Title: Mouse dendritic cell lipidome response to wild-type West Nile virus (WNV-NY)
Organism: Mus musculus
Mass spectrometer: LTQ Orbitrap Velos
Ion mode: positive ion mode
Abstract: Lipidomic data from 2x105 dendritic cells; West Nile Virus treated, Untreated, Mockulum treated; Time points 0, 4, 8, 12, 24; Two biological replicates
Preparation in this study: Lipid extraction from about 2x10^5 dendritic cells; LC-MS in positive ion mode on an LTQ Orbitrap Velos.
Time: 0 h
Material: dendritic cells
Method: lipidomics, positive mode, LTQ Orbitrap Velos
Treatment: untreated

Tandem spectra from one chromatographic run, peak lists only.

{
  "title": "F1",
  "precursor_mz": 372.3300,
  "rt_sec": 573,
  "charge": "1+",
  "mz": [109.072,116.969,141.153,156.140,170.155,182.120,187.146,194.117,195.038,196.042,197.166,199.145,212.190,214.827,227.177,251.947,258.183,261.313,270.879,286.011,336.254,356.075],
  "abundance": [5,6,22,80,6,14,9,11,21,24,11,8,10,4,35,5,7,4,4,5,100,9]
}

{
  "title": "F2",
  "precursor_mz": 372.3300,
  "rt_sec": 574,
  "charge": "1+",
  "mz": [137.180,147.081,156.196,185.190,197.214,199.137,213.247,226.175,227.203,242.216,253.119,255.313,258.229,259.283,260.262,291.316,299.252,300.201,309.213,327.166,336.316,337.312,340.205,341.190,354.305,355.309,356.095,357.131],
  "abundance": [5,7,46,13,8,28,5,8,68,6,28,6,42,5,10,4,5,10,24,31,100,23,6,5,63,36,84,9]
}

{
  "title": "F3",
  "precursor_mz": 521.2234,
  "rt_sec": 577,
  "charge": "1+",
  "mz": [251.076,282.304,283.328,339.285,349.234,369.213,411.120,420.299,431.474,445.287,449.320,458.032,461.137,463.251,465.157,466.156,467.285,468.078,475.376,477.578,478.926,486.366,489.218,490.277,492.576,503.342,504.219,507.455],
  "abundance": [4,8,5,3,6,17,6,4,17,7,72,4,7,70,100,15,13,15,6,5,6,4,3,8,5,53,44,4]
}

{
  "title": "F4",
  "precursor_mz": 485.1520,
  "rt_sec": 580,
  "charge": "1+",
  "mz": [101.135,193.246,218.261,337.190,341.213,354.117,357.265,368.684,381.262,393.319,401.192,411.418,425.189,429.359,439.303,440.321,441.213,449.290,450.257,453.333,456.313,457.366,466.383,467.302,468.382,470.040,476.153,476.918],
  "abundance": [10,9,8,10,10,8,10,15,10,10,16,10,11,10,25,26,21,30,38,95,23,12,12,100,46,8,19,61]
}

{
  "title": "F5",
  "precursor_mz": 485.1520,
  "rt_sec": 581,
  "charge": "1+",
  "mz": [266.224,287.211,296.159,302.219,343.278,356.787,358.264,365.250,376.347,383.181,400.036,405.340,407.268,411.292,425.210,439.382,440.293,441.087,449.009,450.237,453.271,457.200,465.164,466.426,467.304,468.222,475.873,476.867],
  "abundance": [6,6,8,7,7,7,6,8,6,7,12,6,6,7,6,19,40,11,20,16,56,14,9,22,100,56,22,10]
}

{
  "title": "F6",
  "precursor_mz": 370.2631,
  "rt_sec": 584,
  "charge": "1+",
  "mz": [209.119,237.114,269.141,293.177,325.204,328.086,353.112],
  "abundance": [7,100,34,56,23,5,53]
}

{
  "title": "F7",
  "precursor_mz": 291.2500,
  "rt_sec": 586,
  "mz": [151.146,161.143,165.169,175.159,177.149,179.066,193.152,194.108,195.069,199.237,203.102,207.189,217.143,231.038,233.175,235.078,235.871,241.216,245.230,249.153,255.248,259.207,263.180,273.225,274.242],
  "abundance": [6,16,3,3,3,6,17,3,4,5,9,12,10,13,8,100,4,4,6,4,6,23,15,61,27]
}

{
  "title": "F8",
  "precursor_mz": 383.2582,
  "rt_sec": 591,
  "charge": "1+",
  "mz": [237.145,238.104,253.134,257.219,278.249,279.054,293.105,296.238,310.239,319.214,320.349,325.263,327.097,337.347,351.158,355.375,364.750,365.372,366.387],
  "abundance": [4,6,4,6,100,3,6,9,4,3,3,3,18,5,9,3,3,41,7]
}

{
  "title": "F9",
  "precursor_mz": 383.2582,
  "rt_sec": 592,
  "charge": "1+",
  "mz": [238.242,253.174,257.194,278.233,293.151,309.169,323.263,325.320,327.155,328.215,337.330,347.303,351.274,365.332,366.357],
  "abundance": [4,3,4,100,8,5,8,4,21,3,4,5,11,52,5]
}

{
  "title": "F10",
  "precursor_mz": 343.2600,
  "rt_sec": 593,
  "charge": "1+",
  "mz": [141.181,147.148,158.155,162.919,168.212,198.212,199.227,201.185,203.074,243.088,251.126,271.126,277.265,278.344,279.330,280.271,287.182,290.203,294.364,295.252,296.277,297.330,298.351,311.277,313.142,315.316,325.257,326.290],
  "abundance": [10,8,59,4,5,4,6,4,4,25,3,9,11,10,7,6,12,7,71,37,6,4,6,9,21,9,100,30]
}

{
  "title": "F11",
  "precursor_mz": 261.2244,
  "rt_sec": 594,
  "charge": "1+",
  "mz": [121.090,135.099,145.129,147.081,149.119,159.109,161.111,163.123,173.116,175.203,177.115,187.121,233.242,243.204],
  "abundance": [6,9,4,5,15,5,7,17,8,4,7,5,6,100]
}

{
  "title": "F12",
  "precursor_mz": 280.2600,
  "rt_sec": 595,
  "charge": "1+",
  "mz": [96.090,106.886,114.971,142.072,175.094,177.159,243.210,245.219,245.898,262.234,263.230,278.249,280.256],
  "abundance": [4,4,3,4,4,3,6,9,3,3,38,5,100]
}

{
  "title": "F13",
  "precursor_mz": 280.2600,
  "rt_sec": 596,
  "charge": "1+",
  "mz": [244.174,245.181,262.202,263.188],
  "abundance": [6,31,16,100]
}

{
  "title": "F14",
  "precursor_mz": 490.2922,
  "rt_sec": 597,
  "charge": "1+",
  "mz": [116.954,194.928,225.138,228.282,320.293,321.151,403.361,413.354,427.292,428.267,429.371,430.351,434.477,436.293,437.338,441.364,444.418,445.335,446.065,447.049,455.333,458.451,459.816,472.334,473.399,476.515,481.505,482.453],
  "abundance": [4,68,5,4,8,6,4,9,10,4,5,5,8,4,5,7,4,51,11,9,23,5,8,70,100,4,11,4]
}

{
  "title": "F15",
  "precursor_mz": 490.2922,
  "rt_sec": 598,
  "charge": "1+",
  "mz": [194.999,279.346,300.355,319.212,320.333,361.281,368.274,369.262,377.391,401.289,404.188,409.235,413.358,424.802,427.339,430.266,435.096,443.377,444.677,445.409,446.154,455.498,458.344,463.178,472.411,473.330,481.071,481.869],
  "abundance": [100,6,4,4,4,4,5,12,4,4,5,7,17,9,11,7,24,4,7,20,6,14,12,4,89,69,10,4]
}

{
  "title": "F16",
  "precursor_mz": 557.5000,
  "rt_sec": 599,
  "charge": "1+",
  "mz": [505.467,522.540,523.499,540.508],
  "abundance": [6,18,23,100]
}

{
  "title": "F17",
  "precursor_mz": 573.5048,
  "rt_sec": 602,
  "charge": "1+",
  "mz": [294.336,388.389,402.476,442.388,447.514,459.434,473.479,475.456,520.550,521.578,538.547,555.569,556.548],
  "abundance": [5,14,4,16,3,56,8,10,5,6,40,100,37]
}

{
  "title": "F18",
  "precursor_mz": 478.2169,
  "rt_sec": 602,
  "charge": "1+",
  "mz": [107.103,111.138,168.845,290.214,307.241,352.959,378.276,422.520,432.030,460.357],
  "abundance": [4,4,4,34,100,4,6,3,3,11]
}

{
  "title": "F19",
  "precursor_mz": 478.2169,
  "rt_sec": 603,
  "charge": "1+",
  "mz": [307.260,378.362,443.330,460.459,461.243],
  "abundance": [44,6,3,25,100]
}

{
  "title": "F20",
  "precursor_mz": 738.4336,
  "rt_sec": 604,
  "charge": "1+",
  "mz": [243.146,261.153,278.227,461.192],
  "abundance": [9,24,70,100]
}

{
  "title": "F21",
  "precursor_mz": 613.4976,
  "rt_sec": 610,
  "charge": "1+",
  "mz": [318.274,355.118,356.285,357.107,358.114,359.194,377.158,501.230,555.484,556.166,557.250,558.246,577.558,580.195,581.834,595.341,596.206,597.192],
  "abundance": [4,7,10,14,16,3,4,3,7,15,100,11,5,3,3,26,14,7]
}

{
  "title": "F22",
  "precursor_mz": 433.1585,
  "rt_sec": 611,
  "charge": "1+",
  "mz": [215.100,223.035,244.962,279.065,320.991,322.924,335.183,377.107,415.252,416.314],
  "abundance": [10,9,13,30,46,8,10,100,4,3]
}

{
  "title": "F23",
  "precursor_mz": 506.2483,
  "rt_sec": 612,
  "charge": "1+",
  "mz": [108.046,210.112,273.032,318.245,349.067,405.127,461.190],
  "abundance": [4,5,11,6,4,100,70]
}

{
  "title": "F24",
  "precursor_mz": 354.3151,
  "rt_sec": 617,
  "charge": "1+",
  "mz": [103.137,171.996,182.181,200.104,210.082,239.090,253.171,267.110,269.203,279.185,281.157,285.149,308.254,309.218,316.262,322.259,336.371,337.288,338.778],
  "abundance": [100,10,6,10,8,8,11,25,14,9,22,7,15,81,15,11,59,85,4]
}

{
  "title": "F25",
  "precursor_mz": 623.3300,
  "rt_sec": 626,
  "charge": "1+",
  "mz": [117.011,147.022,147.118,159.022,165.033,211.054,215.085,223.053,229.006,267.117,323.180,331.088,353.190,361.100,371.201,387.153,417.163,433.157,434.161,435.163,623.322],
  "abundance": [100,13,8,16,15,10,12,5,6,5,6,4,10,15,4,4,18,5,10,4,11]
}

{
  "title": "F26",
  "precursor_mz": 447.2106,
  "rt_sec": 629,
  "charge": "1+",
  "mz": [165.033,241.065,297.128,353.191,391.147,447.211],
  "abundance": [7,3,5,41,21,100]
}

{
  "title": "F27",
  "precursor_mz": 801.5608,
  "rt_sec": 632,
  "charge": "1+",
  "mz": [170.009,203.082,219.118,506.237,560.378,728.462,783.539,784.611],
  "abundance": [3,6,100,8,6,13,18,19]
}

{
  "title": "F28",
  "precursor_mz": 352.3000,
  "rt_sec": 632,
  "mz": [109.102,149.094,167.121,169.135,170.013,172.029,188.022,200.059,223.147,251.939,258.707,274.090,277.782,281.875,296.117,316.203,334.210,352.301],
  "abundance": [4,4,5,22,11,9,5,8,14,4,4,4,4,4,7,8,7,100]
}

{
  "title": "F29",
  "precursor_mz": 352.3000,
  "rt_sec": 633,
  "mz": [165.159,166.125,170.077,205.255,210.169,223.217,234.198,242.175,257.305,278.294,279.300,280.279,288.323,289.192,290.354,291.680,294.210,295.287,296.232,296.934,306.246,307.335,308.352,316.296,317.299,320.207,334.281,335.316],
  "abundance": [44,4,6,7,4,6,7,5,4,16,10,5,6,7,5,5,74,9,30,5,5,29,5,19,15,22,100,76]
}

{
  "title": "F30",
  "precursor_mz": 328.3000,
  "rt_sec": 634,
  "mz": [95.087,98.985,105.035,110.909,110.953,207.978,215.042],
  "abundance": [16,100,25,13,11,12,12]
}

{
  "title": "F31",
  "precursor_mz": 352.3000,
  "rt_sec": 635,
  "mz": [165.040,174.116,212.053,223.119,250.229,254.132,278.275,279.284,282.238,289.214,292.196,294.257,296.213,299.279,307.167,308.236,309.339,316.236,317.349,320.128,321.279,323.366,325.395,333.349,334.298,335.228,335.868,343.199],
  "abundance": [82,5,6,8,5,7,7,12,5,12,16,74,25,6,19,14,5,23,8,25,7,6,6,5,89,100,6,6]
}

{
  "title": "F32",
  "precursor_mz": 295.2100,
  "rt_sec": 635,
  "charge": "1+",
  "mz": [99.081,100.085,141.003,148.123,152.118,161.135,162.138,164.118,176.153,179.144,180.148,191.046,196.173,197.175,226.756,232.217,242.200,260.213,277.238,278.223],
  "abundance": [41,16,10,9,16,14,25,11,18,17,31,9,14,28,8,14,31,74,23,100]
}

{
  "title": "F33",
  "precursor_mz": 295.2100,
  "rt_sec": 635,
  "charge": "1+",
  "mz": [156.143,161.199,162.142,176.159,179.206,180.185,196.190,197.158,239.141,242.222,259.250,260.251,276.251,277.246,278.253],
  "abundance": [3,3,3,4,4,4,12,19,5,13,22,54,23,100,91]
}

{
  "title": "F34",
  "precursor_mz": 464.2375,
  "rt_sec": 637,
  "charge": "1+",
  "mz": [117.011,124.906,145.184,165.033,172.910,183.043,194.060,194.829,206.840,212.069,229.005,258.031,361.104,379.111,408.107,417.163,435.174],
  "abundance": [6,3,3,12,3,47,11,3,4,5,100,6,4,17,10,27,64]
}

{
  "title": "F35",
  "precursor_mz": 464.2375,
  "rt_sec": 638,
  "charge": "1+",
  "mz": [194.137,212.103,228.948,258.011,407.217,408.181,409.085,417.156,435.181,446.190,447.238],
  "abundance": [6,3,12,24,8,20,4,7,100,7,11]
}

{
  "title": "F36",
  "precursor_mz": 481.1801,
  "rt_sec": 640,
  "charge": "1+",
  "mz": [387.199,395.130,425.134,433.273,451.183],
  "abundance": [4,24,64,4,100]
}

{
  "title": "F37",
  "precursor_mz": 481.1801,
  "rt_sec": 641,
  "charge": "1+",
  "mz": [387.171,395.086,425.134,451.108,452.114],
  "abundance": [4,25,68,100,3]
}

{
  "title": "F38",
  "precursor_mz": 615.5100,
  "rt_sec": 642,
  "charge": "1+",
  "mz": [298.333,318.244,319.251,320.226,339.004,356.438,360.115,393.149,406.244,435.278,449.116,475.166,486.436,521.513,544.505,550.243,551.180,553.934,559.332,570.339,571.389,579.464,580.288,583.404,597.254,598.337,599.329,606.911],
  "abundance": [12,30,17,34,7,11,9,8,7,8,11,11,7,12,6,9,9,10,15,11,12,27,7,14,63,100,51,18]
}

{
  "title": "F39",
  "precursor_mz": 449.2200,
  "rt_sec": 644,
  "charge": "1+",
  "mz": [95.027,165.033,166.036,241.065,242.068,297.128,298.131,299.134,353.191,354.195,355.197,391.147,392.151,393.153,449.217],
  "abundance": [2,13,5,3,4,4,8,3,11,66,33,6,32,17,100]
}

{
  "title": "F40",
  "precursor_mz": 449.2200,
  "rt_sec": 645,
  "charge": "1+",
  "mz": [298.155,353.326,354.242,355.191,391.259,392.206,393.149],
  "abundance": [3,10,75,11,25,100,16]
}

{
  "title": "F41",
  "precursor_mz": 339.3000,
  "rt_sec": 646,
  "mz": [209.115,223.110,249.219,251.287,255.204,267.215,276.342,277.143,279.241,281.230,283.253,293.334,294.250,295.197,297.286,303.292,304.349,307.276,311.343,321.257,322.320],
  "abundance": [3,5,4,3,17,27,9,5,4,5,8,11,100,7,4,12,7,9,5,63,29]
}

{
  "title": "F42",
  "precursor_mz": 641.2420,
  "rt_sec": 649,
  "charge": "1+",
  "mz": [116.969,195.038,353.191,391.147,447.210],
  "abundance": [26,100,5,3,29]
}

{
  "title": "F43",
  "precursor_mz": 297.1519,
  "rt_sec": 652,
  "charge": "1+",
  "mz": [221.029,243.174,244.205,261.200,262.219,278.227,279.205,280.188,281.039],
  "abundance": [14,4,3,12,13,8,100,96,7]
}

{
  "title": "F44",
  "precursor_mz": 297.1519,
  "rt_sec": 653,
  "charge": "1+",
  "mz": [221.075,243.246,244.183,261.209,262.212,278.227,279.206,280.220,281.053],
  "abundance": [14,4,3,14,10,10,100,94,7]
}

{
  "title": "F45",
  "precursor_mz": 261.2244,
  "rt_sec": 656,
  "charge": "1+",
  "mz": [121.113,135.092,145.157,147.100,149.105,153.121,159.109,161.099,163.112,173.108,175.134,177.140,187.149,215.238,233.258,243.224],
  "abundance": [5,9,3,6,12,4,4,8,16,5,4,8,4,3,5,100]
}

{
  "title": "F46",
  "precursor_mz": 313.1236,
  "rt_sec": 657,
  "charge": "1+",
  "mz": [83.049,174.958,227.033,230.928,257.010,283.202,295.328,296.218],
  "abundance": [50,23,8,3,100,3,4,4]
}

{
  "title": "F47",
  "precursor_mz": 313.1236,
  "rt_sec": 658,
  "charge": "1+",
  "mz": [83.081,174.923,227.008,231.082,257.009,283.123,295.186,296.204],
  "abundance": [48,19,8,3,100,4,4,3]
}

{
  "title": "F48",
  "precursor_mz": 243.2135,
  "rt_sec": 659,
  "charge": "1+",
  "mz": [95.114,119.144,121.120,123.118,131.165,133.143,135.065,145.110,147.096,159.095,161.093,163.112,173.100,177.198,187.133,201.154,211.183,215.144,225.206],
  "abundance": [3,6,15,5,23,11,18,25,25,52,30,6,100,3,78,39,7,35,10]
}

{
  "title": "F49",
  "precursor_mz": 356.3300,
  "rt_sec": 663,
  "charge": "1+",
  "mz": [199.056,234.118,241.102,256.175,257.051,267.034,267.997,269.076,270.132,282.253,284.232,286.107,293.236,297.137,300.183,301.245,307.143,310.354,311.252,314.326,320.329,321.248,324.302,326.073,328.365,338.284,339.199,340.080],
  "abundance": [10,9,9,19,9,18,21,49,65,21,9,9,9,21,24,32,84,18,45,12,26,22,31,35,17,83,100,11]
}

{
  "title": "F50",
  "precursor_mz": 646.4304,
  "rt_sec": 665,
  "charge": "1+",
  "mz": [133.087,145.086,257.057,261.223,278.252,313.122,369.186],
  "abundance": [7,3,4,7,3,100,19]
}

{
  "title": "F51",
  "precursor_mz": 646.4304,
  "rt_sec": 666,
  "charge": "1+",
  "mz": [243.135,261.244,278.190,313.185,369.171,441.400,503.366,591.463,628.305,629.423],
  "abundance": [6,14,52,24,100,10,9,6,3,8]
}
